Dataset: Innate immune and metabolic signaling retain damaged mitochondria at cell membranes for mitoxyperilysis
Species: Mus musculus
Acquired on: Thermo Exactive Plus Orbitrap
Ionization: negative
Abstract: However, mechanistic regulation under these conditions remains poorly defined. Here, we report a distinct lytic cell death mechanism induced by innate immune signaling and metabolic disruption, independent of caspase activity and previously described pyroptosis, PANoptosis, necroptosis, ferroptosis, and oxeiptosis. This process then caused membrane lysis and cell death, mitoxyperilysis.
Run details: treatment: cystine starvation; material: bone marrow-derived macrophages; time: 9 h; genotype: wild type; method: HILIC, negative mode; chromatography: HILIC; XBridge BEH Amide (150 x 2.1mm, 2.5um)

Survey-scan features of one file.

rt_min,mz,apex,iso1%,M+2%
15.23,142.894,4.8e5,-,-
15.23,590.627,4.5e5,-,-
15.23,514.654,3.7e5,-,-
15.23,613.617,3.5e5,-,-
15.23,92.937,3.3e5,-,-
15.23,125.873,3.3e5,-,-
15.23,164.941,3.3e5,-,-
15.23,127.870,3.3e5,-,-
15.23,336.788,3.2e5,-,-
15.23,614.615,3.0e5,-,-
15.23,612.618,2.9e5,-,-
15.23,512.659,2.5e5,-,-
15.23,183.890,2.4e5,-,-
15.23,146.983,2.1e5,-,-
15.27,256.059,9.3e5,-,-
15.27,251.103,8.8e5,-,-
15.27,104.954,7.8e5,-,-
15.27,206.935,4.2e5,-,-
15.27,292.130,3.8e5,-,-
15.27,185.887,3.1e5,-,-
15.27,128.035,3.0e5,-,-
15.30,406.925,1.0e6,-,-
15.30,290.934,6.2e5,-,-
15.30,350.963,5.9e5,-,-
15.30,207.999,3.7e5,-,-
15.30,207.934,3.4e5,-,-
15.30,374.934,3.2e5,-,-
15.30,209.931,2.3e5,-,-
15.34,209.004,1.2e6,-,-
15.34,231.135,1.0e6,-,-
15.34,372.937,9.9e5,-,-
15.34,171.028,6.5e5,-,-
15.34,394.053,6.4e5,-,-
15.34,217.030,5.8e5,-,-
15.34,312.050,5.4e5,-,-
15.34,313.138,5.4e5,-,-
15.34,676.981,5.4e5,-,-
15.34,476.056,5.3e5,-,-
15.34,221.801,5.0e5,-,-
15.34,749.959,5.0e5,-,-
15.34,669.951,5.0e5,-,-
15.34,456.016,4.8e5,-,-
15.34,640.064,2.9e5,-,-
15.34,136.862,2.5e5,-,-
15.34,751.957,2.3e5,-,-
15.34,397.985,2.2e5,-,-
15.38,214.016,4.8e5,-,-
15.38,223.798,3.9e5,-,-
15.38,71.013,3.5e5,-,-
15.38,558.060,3.3e5,-,-
15.38,212.835,2.8e5,-,-
15.38,225.796,2.3e5,-,-
15.38,97.027,1.8e5,-,-
15.38,214.833,1.6e5,-,-
15.38,644.993,1.4e5,-,-
15.38,417.037,1.3e5,-,-
15.38,140.970,6.7e4,-,-
15.42,234.976,7.0e5,-,-
15.42,179.056,5.3e5,-,-
15.42,130.087,5.2e5,-,-
15.42,244.130,4.8e5,-,-
15.42,140.999,3.8e5,-,-
15.42,82.003,3.6e5,-,-
15.42,143.991,3.1e5,-,-
15.42,865.033,2.9e5,-,-
15.42,326.133,1.7e5,-,-
15.45,127.897,8.6e5,-,-
15.45,560.988,8.4e5,17,22
15.45,826.024,6.3e5,50,-
15.45,642.992,4.3e5,-,-
15.45,814.002,4.1e5,74,-
15.45,456.936,3.8e5,-,-
15.45,476.989,3.6e5,-,-
15.45,374.014,3.6e5,-,-
15.45,448.987,3.1e5,-,-
15.45,867.529,2.7e5,108,-
15.45,236.971,2.7e5,-,-
15.45,249.978,2.7e5,-,-
15.45,398.982,2.4e5,-,-
15.45,233.979,2.3e5,-,-
15.45,140.973,2.3e5,-,-
15.45,884.484,2.2e5,-,-
15.45,124.002,2.0e5,-,-
15.45,114.936,2.0e5,-,-
15.45,773.502,1.9e5,-,-
15.45,879.551,1.6e5,-,-
15.45,785.523,9.0e4,-,-
15.45,135.030,8.6e4,-,-
15.45,312.983,8.5e4,-,-
15.45,80.925,7.9e4,-,-
15.45,800.053,7.3e4,-,-
15.49,867.027,5.5e5,53,-
15.49,896.005,4.3e5,87,-
15.49,838.048,4.2e5,-,-
15.49,538.019,3.9e5,-,-
15.49,251.104,3.5e5,-,-
15.49,855.506,3.4e5,61,-
15.49,785.023,2.5e5,-,-
15.49,212.090,2.5e5,-,-
15.49,61.228,1.7e5,-,-
